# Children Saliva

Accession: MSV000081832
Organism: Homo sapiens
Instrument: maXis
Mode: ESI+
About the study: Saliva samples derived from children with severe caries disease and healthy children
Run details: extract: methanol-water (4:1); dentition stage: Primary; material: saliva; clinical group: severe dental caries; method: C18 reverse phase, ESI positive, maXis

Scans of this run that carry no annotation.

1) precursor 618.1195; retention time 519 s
strong (>30%): 618.1180
medium (5-30%): 601.5164 565.2371 558.0082 540.0170 417.0521 393.9757 358.0664 349.9598 348.2143 298.0905 248.9222 229.0126 225.0362 211.0209 148.0848 125.1317 101.0761

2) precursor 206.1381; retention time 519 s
strong (>30%): 206.1407
medium (5-30%): 190.0913 188.1281 163.0886 109.0880

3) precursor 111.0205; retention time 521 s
strong (>30%): 111.0881 111.0576 111.0221 110.0725
medium (5-30%): 111.1140

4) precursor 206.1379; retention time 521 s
strong (>30%): 206.1358
medium (5-30%): 170.1164 164.1191 163.1197 162.1292 162.0552 111.1213

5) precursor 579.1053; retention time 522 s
strong (>30%): 577.5628 577.4511 576.5584 563.0873 475.0029
medium (5-30%): 575.5526 519.3724 476.0133 425.2099 310.3191 283.1502 282.2903 281.0502 256.2655 251.1353 239.1220 147.0659 109.1034

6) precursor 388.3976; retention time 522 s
strong (>30%): 386.3036 377.2298 371.3663 359.1906 331.2712 235.1689 220.2103 217.1881 207.0995 167.0518 165.1653 153.0052 151.1465 149.1347 138.1328 124.0728 123.1260 79.0205

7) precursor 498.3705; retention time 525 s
strong (>30%): 439.3310 271.1461 215.0838 159.0192
medium (5-30%): 440.3376 216.0847 160.0225
weak (<5%): 480.3569 475.3984 441.3386 399.3244 383.2746 272.1500 256.1146 233.0920 159.0598 121.0150 95.0515

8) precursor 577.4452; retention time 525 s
strong (>30%): 577.4434
medium (5-30%): 575.5504 521.3679 520.3587 475.2990 364.1767 307.1140
weak (<5%): 575.4927 575.4133 558.4604 533.3903 522.3640 419.2375 363.1730 265.2559 251.0502 216.0899 139.0833

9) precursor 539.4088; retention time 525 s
strong (>30%): 539.4120 537.5342 282.2769 101.0701
medium (5-30%): 537.4505 537.3861 300.2950 299.3069 286.1138 283.2874 281.2940 216.1437 102.0693
weak (<5%): 299.2019 271.1550 252.2499 197.0868 165.1261

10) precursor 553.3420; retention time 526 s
strong (>30%): 498.2858 497.2812
medium (5-30%): 553.3488 551.6354 551.3732 550.6760 550.6282 538.4887 538.3068 537.4547 499.2977 441.2125 439.3365 377.9694 356.3072 355.2803 257.2119 101.0675

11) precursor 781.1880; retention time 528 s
strong (>30%): 781.1879
medium (5-30%): 778.2288 447.1154 446.1233 431.0890 430.0865 373.1003 372.1035 371.1035 359.0323 357.0658 356.0717 355.0700 300.0598 299.0637 281.0503 223.0632 207.0286

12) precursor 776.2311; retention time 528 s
strong (>30%): 445.1183 372.1023 371.1016 359.0263 356.0703 355.0683 341.0147 299.0616 281.0499 223.0644
medium (5-30%): 776.2323 503.1029 446.1220 429.0869 357.0670 297.0830 285.0077 266.9977

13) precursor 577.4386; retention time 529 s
strong (>30%): 575.5528 249.2547
medium (5-30%): 575.4456 575.3992 558.4637 540.4589 533.3556 532.3913 530.3953 520.3876 388.1951 365.2029 357.0772 309.3058 279.2015 233.1508 179.0003 158.9989

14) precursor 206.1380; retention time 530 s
strong (>30%): 206.1403 102.0557
medium (5-30%): 188.1265 148.0856 135.1184

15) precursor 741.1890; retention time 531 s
strong (>30%): 738.7809 299.0649
medium (5-30%): 738.8544 738.6572 723.5922 504.1180 503.1062 454.3776 434.2975 415.0422 369.1150 344.3316 341.0121 326.9712 287.0302 266.9964 198.0091 178.9997

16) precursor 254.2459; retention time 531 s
strong (>30%): 254.2478
medium (5-30%): 213.2389 213.0918 212.2344 209.0731 125.1349 100.0772 99.0797

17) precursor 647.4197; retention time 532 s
strong (>30%): 647.4182 645.3673
medium (5-30%): 645.5915 645.4779 644.5800 644.5245 603.4774 535.2711 501.4739 419.1570 249.1102 248.0399 209.0708 193.1059 166.9768 141.9941 124.0857 121.0145

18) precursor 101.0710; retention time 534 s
strong (>30%): 101.0705
medium (5-30%): 101.1120

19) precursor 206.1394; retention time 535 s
strong (>30%): 206.1357
medium (5-30%): 188.1309 179.1534 171.1209 170.1147 153.0766 142.1213 85.0773

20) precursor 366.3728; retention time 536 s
strong (>30%): 366.3694
medium (5-30%): 364.3542 349.3487 346.2497 330.3150 305.2583 271.2449 265.2946 245.1168 241.1516 233.2255 217.1040 185.1364 139.1103 126.1355 125.1331 98.1023 97.1054

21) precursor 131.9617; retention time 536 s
strong (>30%): 131.9613 121.9660
medium (5-30%): 122.9664

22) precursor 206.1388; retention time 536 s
strong (>30%): 206.1421
medium (5-30%): 191.1420 189.1304 146.0936 126.0892 109.1018
weak (<5%): 178.9555

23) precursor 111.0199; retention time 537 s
strong (>30%): 82.9366

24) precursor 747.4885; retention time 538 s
strong (>30%): 745.5814 679.4453 661.4357 239.0034
medium (5-30%): 680.4503 677.5119 623.3828 411.1877 405.1954 364.1400 327.0803 325.0732 309.0897 257.0002 254.9973 254.9626 240.0188 224.9827

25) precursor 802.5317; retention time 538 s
strong (>30%): 679.4470 264.2635 127.0881 125.0869 124.0870
medium (5-30%): 800.7196 799.6543 681.4595 680.4372 450.2959 431.0761 389.3081 284.9491 239.0076 195.0062 178.9982 122.0705 81.0312

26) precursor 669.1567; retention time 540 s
strong (>30%): 371.1009 356.0719 355.0710 281.0501 223.0608
medium (5-30%): 373.0984 372.1024 357.0685 341.0162 299.0623 298.0847 297.0801 287.0081 285.0108 268.9964 266.9988 225.0434 207.0380

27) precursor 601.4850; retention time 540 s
strong (>30%): 601.4850 179.0023
medium (5-30%): 531.4090 267.0925 249.0759 229.0022 214.9898 213.0067 197.0105 195.0000 181.0023 180.9857 164.9850
weak (<5%): 345.2138 281.1105 263.0854 247.0089 210.9937

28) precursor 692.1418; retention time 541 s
strong (>30%): 692.1384
medium (5-30%): 690.5078 690.1928 689.1791 688.1716 649.4053 358.0703 356.0706 302.0554 299.0778 223.0655
weak (<5%): 553.3809 432.0869 372.0979 355.0710 287.9995 268.9995 257.9711

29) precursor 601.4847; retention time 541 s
strong (>30%): 601.4870 179.0022
medium (5-30%): 297.0984 283.0886 267.0898 249.0796 229.9956 229.0023 214.9843 214.0145 213.0061 210.9888 197.0050 196.9735 194.9941 180.9803 164.9879
weak (<5%): 532.4110

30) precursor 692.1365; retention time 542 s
strong (>30%): 692.1407
medium (5-30%): 690.1887 689.4976 358.0677 267.0160 227.0413
weak (<5%): 690.5126 601.5151 433.0935 373.0992 359.0779 357.0746 355.0618 291.2109 210.1315 208.0306 140.9990 115.0755

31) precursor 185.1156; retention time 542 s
strong (>30%): 185.1148
medium (5-30%): 161.9595 158.1644 143.9567 143.0789 142.1153 127.9764 126.9671

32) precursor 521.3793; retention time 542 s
strong (>30%): 521.3820 519.4777 519.2639 505.1106 281.0432 101.0684
medium (5-30%): 328.2511 323.2770 323.1844 301.2823 300.0565 299.0569 275.1450 223.0588 208.0273 167.0528 111.1142 85.0665

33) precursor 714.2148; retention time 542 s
strong (>30%): 714.2192 711.7537 711.1772 710.7361 355.0676 245.1942
medium (5-30%): 712.6126 670.3885 532.4462 371.1737 371.1047 341.0090 299.0551 240.9343 238.0763 225.0397 215.1107 155.1836

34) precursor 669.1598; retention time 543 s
strong (>30%): 371.0994 357.0699 355.0674 299.0634 281.0504 223.0628
medium (5-30%): 429.0832 399.3197 373.0846 372.1035 359.0306 356.0741 341.0411 341.0141 298.0793 297.0842 285.0091 266.9992

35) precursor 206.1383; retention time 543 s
strong (>30%): 206.1347 170.1198
medium (5-30%): 166.1088 164.0824 160.1068 149.1314 149.0908 147.0648 103.0778

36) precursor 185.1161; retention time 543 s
strong (>30%): 185.1151
medium (5-30%): 163.1420 115.9603

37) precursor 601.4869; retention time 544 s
strong (>30%): 601.4871
medium (5-30%): 267.0888 194.9956 179.0013
weak (<5%): 599.4183 281.1068 263.0954 230.0007 229.0018 214.9912 213.0070 210.9924 198.9884 197.0125 195.9948 180.9973 179.9979 164.9852

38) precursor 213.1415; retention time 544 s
strong (>30%): 213.1412
medium (5-30%): 196.1290

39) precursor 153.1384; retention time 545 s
strong (>30%): 153.1379
medium (5-30%): 110.0729

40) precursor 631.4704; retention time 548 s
strong (>30%): 101.0718
medium (5-30%): 629.5095 531.4101 531.3821
weak (<5%): 629.1660 628.7511 628.5909 593.3206 571.4883 530.3356 395.1996 363.2248 363.0118 307.1043 298.2016 283.0967 141.0876 102.1270

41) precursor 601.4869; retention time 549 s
strong (>30%): 601.4865 178.9990
medium (5-30%): 532.4124 531.4026 352.1819 283.0836 281.1094 249.0834 228.9994 213.0030 210.9921 198.9912 197.0121 195.9970 194.9942 180.9787 164.9851 123.0102

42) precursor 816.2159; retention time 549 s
strong (>30%): 356.0709 355.0702 299.0610
medium (5-30%): 577.1299 504.1110 503.1051 430.0837 429.0833 415.0399 359.0317 357.0691 326.9671 295.1032 281.0499 266.9992 239.0926 225.0480 221.0842

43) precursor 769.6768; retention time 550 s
strong (>30%): 769.6720
medium (5-30%): 229.0004 197.0106 194.9947 178.9999 164.9829
weak (<5%): 435.2791 281.1023 249.0779 222.0076 215.0089 214.9804 213.0051 198.9915 195.9945 182.9741 180.9769 166.9805

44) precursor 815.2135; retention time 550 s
strong (>30%): 770.6738 355.0680 299.0632 239.0945
medium (5-30%): 771.6824 504.1167 359.0297 357.0620 356.0729 341.0183 285.0101 267.0015 265.0192 241.0932 239.1894 225.0457 221.0909 184.0784

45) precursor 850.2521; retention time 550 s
strong (>30%): 808.0052
medium (5-30%): 809.0036 695.9855 675.9754 503.0994 445.1224 430.0913 429.0848 417.9593 371.0995 360.0290 355.0721 341.0259 281.0492 267.0018 232.1646 225.0407 223.0627

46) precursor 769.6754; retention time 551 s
strong (>30%): 769.6725
medium (5-30%): 435.2773 229.0029 214.9844 213.0058 210.9901 197.0102 194.9958 180.9812 180.0020 179.0023 164.9854
weak (<5%): 267.0854 249.0804 220.0256 214.0029 181.9851 181.0033

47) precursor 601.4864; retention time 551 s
strong (>30%): 601.4872
medium (5-30%): 599.4210 583.4338 527.3569 471.2945 249.0782 214.0051 197.0086 194.9957 180.9795 179.0011 164.9850
weak (<5%): 584.4302 581.4125 214.9858 213.0027 210.9964 178.9779

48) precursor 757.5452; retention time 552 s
strong (>30%): 757.5483 509.3112 257.0168 255.0010 240.0028 239.0045
medium (5-30%): 755.7548 743.5536 717.4353 677.4687 593.3879 425.2106 423.1751 407.1926 339.0928 240.9983 229.0067 194.9935

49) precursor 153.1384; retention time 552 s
strong (>30%): 153.1388
medium (5-30%): 153.1680 153.1020 152.1226 152.0874
weak (<5%): 153.0576

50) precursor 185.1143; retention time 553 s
strong (>30%): 185.1116 167.0907
medium (5-30%): 170.9745 83.0483

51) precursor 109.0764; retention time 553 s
strong (>30%): 109.0773 108.0782
medium (5-30%): 109.0983

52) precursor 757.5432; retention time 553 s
strong (>30%): 678.4789 677.4811 255.0051 239.0040
medium (5-30%): 755.7241 754.5125 509.3021 491.2807 425.2031 407.3430 363.1670 341.1092 339.0922 270.9916 257.0143 236.9980 148.0010 143.1121

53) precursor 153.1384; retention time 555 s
strong (>30%): 153.1384
weak (<5%): 112.0366

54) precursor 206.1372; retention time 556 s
strong (>30%): 206.1405 188.1267
medium (5-30%): 189.1277 188.0828 178.1241 170.1169 165.1116

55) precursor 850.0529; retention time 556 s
strong (>30%): 807.9974
medium (5-30%): 850.0591 848.2866 846.9424 833.5328 809.9863 809.0125 675.9884 639.4624 372.1005 355.0699 339.9375 339.0907 299.9339 252.9879 227.9244 207.0300 137.0929

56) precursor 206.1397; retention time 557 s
strong (>30%): 206.1360
medium (5-30%): 188.1255 187.0699 164.1138
weak (<5%): 190.8791 103.0711

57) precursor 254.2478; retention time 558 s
strong (>30%): 254.2466
weak (<5%): 215.0883

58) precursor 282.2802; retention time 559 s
strong (>30%): 282.2826 240.2694
medium (5-30%): 280.7226 248.2478 245.1848 205.1007 165.1686 145.0999 139.1118

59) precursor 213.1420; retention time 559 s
strong (>30%): 213.1403 195.1302
medium (5-30%): 179.1037 145.0367 83.0954

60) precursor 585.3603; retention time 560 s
strong (>30%): 585.3602
medium (5-30%): 583.5857 582.4806 346.1590 345.1537 315.1879 313.2465 313.1842 295.1635
weak (<5%): 583.4196 565.3953 558.0187 392.3071 347.1260 314.1805 289.1358 147.1186 139.0782

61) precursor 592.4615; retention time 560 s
strong (>30%): 592.4603 405.2752 327.3315 310.3083 289.1842 120.9966
medium (5-30%): 590.5056 375.2659 355.0632 339.3401 311.3143 309.3253 297.0857 290.1882 288.9403 256.9503 237.0946 111.1181

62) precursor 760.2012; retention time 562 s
strong (>30%): 760.1998 371.0988 355.0710 299.0602 281.0520 223.0656
medium (5-30%): 758.5516 677.4813 509.2953 430.0903 429.0887 372.1062 356.0677 297.0804 283.0508 266.9989 239.0027 207.0306

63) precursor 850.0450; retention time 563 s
strong (>30%): 850.0396 807.9969
medium (5-30%): 848.5143 848.2181 847.7521 846.5952 809.0031 675.9870 569.4022 510.3143 445.1121 411.9899 368.2377 326.9761 245.9575 236.9539 141.1044 111.0942

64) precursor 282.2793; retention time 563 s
strong (>30%): 282.2766 240.2635 100.1143 95.0869
medium (5-30%): 222.1146 207.1703 171.0909 151.1509 99.0790
weak (<5%): 229.0921

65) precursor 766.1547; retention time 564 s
strong (>30%): 766.1605 764.1910 763.1953 194.9946 179.0001 164.9840
medium (5-30%): 722.0341 509.2922 426.2019 373.0984 357.0550 356.0761 284.0594 283.0467 263.1014 224.0626 213.0021 196.9738

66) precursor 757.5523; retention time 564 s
strong (>30%): 757.5558 677.4760 371.1014 355.0703 299.0587 281.0522 239.0050 225.0405
medium (5-30%): 491.2921 359.0269 341.0153 323.0967 283.0340 255.0046 254.9681 238.9733 226.0340 223.0696

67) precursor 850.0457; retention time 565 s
strong (>30%): 850.0452 807.9997 675.9724
medium (5-30%): 809.0093 619.5508 611.9616 563.9737 535.5936 530.5211 471.9561 467.3297 431.9550 337.9423 327.0026 303.9262 301.2024 299.9253 181.1217

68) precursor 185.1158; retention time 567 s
strong (>30%): 185.1139
medium (5-30%): 163.9924 156.0757 143.9582

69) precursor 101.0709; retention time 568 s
strong (>30%): 101.0715

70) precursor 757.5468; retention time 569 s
strong (>30%): 757.5518 678.4948 425.2197 407.1965 239.0006
medium (5-30%): 755.5054 754.6423 744.5343 509.3015 441.1893 340.0915 323.0956 296.0228 255.0016 241.0016 193.0803 117.0876 113.0701

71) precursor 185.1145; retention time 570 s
strong (>30%): 185.1122 163.9888
medium (5-30%): 173.9778 167.1182 162.9911 140.9934 132.9446

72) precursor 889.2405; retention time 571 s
strong (>30%): 429.0887 355.1017 281.0521
medium (5-30%): 814.9334 665.2254 504.1178 374.0856 370.1223 365.2024 357.0661 342.0202 341.0134 300.9460 240.0939 225.0399 221.0903 149.0408 147.0737

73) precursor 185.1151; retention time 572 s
strong (>30%): 185.1135
medium (5-30%): 179.9794 172.9855 163.9855 162.9864 161.9702 143.9650 138.1272

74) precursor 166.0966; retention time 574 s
strong (>30%): 166.0996
medium (5-30%): 148.0887 125.0760 124.0888
weak (<5%): 125.1410 125.1132
